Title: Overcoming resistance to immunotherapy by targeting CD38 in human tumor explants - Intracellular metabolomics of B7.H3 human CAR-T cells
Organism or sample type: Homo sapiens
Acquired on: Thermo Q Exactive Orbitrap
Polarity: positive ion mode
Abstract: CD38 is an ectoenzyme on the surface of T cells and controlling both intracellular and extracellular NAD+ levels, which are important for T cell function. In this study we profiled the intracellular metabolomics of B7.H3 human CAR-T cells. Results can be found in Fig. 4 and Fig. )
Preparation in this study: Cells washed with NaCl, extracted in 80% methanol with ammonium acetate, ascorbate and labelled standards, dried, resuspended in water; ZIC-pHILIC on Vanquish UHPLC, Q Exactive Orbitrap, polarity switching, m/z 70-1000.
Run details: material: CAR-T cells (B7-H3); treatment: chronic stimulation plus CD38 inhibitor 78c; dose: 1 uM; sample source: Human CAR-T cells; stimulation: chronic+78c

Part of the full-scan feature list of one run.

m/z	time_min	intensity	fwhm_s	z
281.113	2.18	3.3e5	10	-
246.087	2.18	3.0e5	15	-
140.107	2.18	3.0e5	28	-
233.092	2.18	2.9e5	24	-
265.130	2.19	2.2e6	10	-
296.124	2.19	1.7e6	23	-
278.114	2.19	1.6e6	10	-
338.098	2.19	1.5e6	6	-
269.113	2.19	1.4e6	21	-
174.149	2.19	1.4e6	10	-
294.109	2.19	1.2e6	13	-
260.135	2.19	1.0e6	5	-
184.170	2.19	9.7e5	7	-
181.097	2.19	8.6e5	9	-
322.104	2.19	8.4e5	9	-
251.103	2.19	8.3e5	27	-
321.131	2.19	7.4e5	8	-
216.124	2.19	7.2e5	14	-
187.144	2.19	7.1e5	16	-
198.149	2.19	6.7e5	6	-
228.087	2.19	6.6e5	10	-
238.082	2.19	6.5e5	8	-
223.140	2.19	6.4e5	7	-
249.087	2.19	5.8e5	13	-
305.157	2.19	5.8e5	6	-
304.093	2.19	5.7e5	8	-
221.092	2.19	5.6e5	15	-
202.087	2.19	5.1e5	10	-
404.157	2.19	5.0e5	5	-
180.102	2.19	4.9e5	16	-
261.087	2.19	4.8e5	12	-
260.103	2.19	4.7e5	15	-
269.077	2.19	4.4e5	10	-
290.114	2.19	4.4e5	21	-
291.145	2.19	4.4e5	8	-
225.160	2.19	4.1e5	7	-
314.161	2.19	4.1e5	28	-
263.114	2.19	3.9e5	27	-
361.151	2.19	3.9e5	32	-
528.181	2.19	3.9e5	6	-
253.082	2.19	3.8e5	6	-
307.188	2.19	3.8e5	5	-
264.098	2.19	3.7e5	15	-
274.151	2.19	3.7e5	12	-
237.160	2.19	3.5e5	7	-
304.129	2.19	3.5e5	14	-
275.114	2.19	3.4e5	9	-
225.124	2.19	3.4e5	14	-
363.167	2.19	3.1e5	8	-
349.151	2.19	3.0e5	36	-
236.166	2.19	2.8e5	6	-
292.092	2.19	2.8e5	21	-
262.151	2.21	1.6e6	7	-
225.087	2.21	1.6e6	14	-
227.103	2.21	1.5e6	12	-
347.085	2.21	1.2e6	9	-
284.133	2.21	1.0e6	7	-
324.119	2.21	7.9e5	8	-
310.213	2.21	7.0e5	10	-
162.076	2.21	6.3e5	13	-
200.146	2.21	5.9e5	10	-
145.072	2.21	4.5e5	7	-
196.097	2.21	4.3e5	14	-
169.086	2.21	3.4e5	39	-
252.108	2.21	3.3e5	16	-
279.098	2.23	1.8e6	21	-
341.098	2.23	1.0e6	15	-
276.098	2.23	8.8e5	16	-
240.143	2.23	6.0e5	10	-
327.138	2.23	5.1e5	20	-
341.171	2.23	3.9e5	10	-
206.045	2.23	3.7e5	16	-
189.063	2.23	3.4e5	15	-
210.076	2.23	2.9e5	9	-
234.077	2.25	1.0e6	24	-
239.103	2.25	1.0e6	12	-
244.082	2.25	8.2e5	16	-
153.102	2.25	7.8e5	16	-
218.212	2.25	7.2e5	17	-
234.097	2.25	5.3e5	21	-
277.130	2.25	3.7e5	34	-
363.080	2.25	3.6e5	17	-
240.064	2.25	3.2e5	20	-
222.156	2.25	3.0e5	17	-
771.609	2.25	2.9e5	17	-
321.156	2.25	2.7e5	15	-
274.092	2.27	1.7e6	14	-
211.108	2.27	1.2e6	23	-
328.151	2.27	5.7e5	32	-
125.108	2.27	4.2e5	39	-
305.077	2.27	3.7e5	20	-
180.077	2.27	3.5e5	27	-
140.034	2.27	3.4e5	12	-
156.102	2.27	3.1e5	63	-
277.043	2.27	2.6e5	16	-
201.040	2.29	6.1e5	14	-
308.124	2.29	5.7e5	28	-
237.087	2.29	2.8e5	35	-
270.109	2.31	2.4e6	21	-
137.071	2.31	2.2e6	17	-
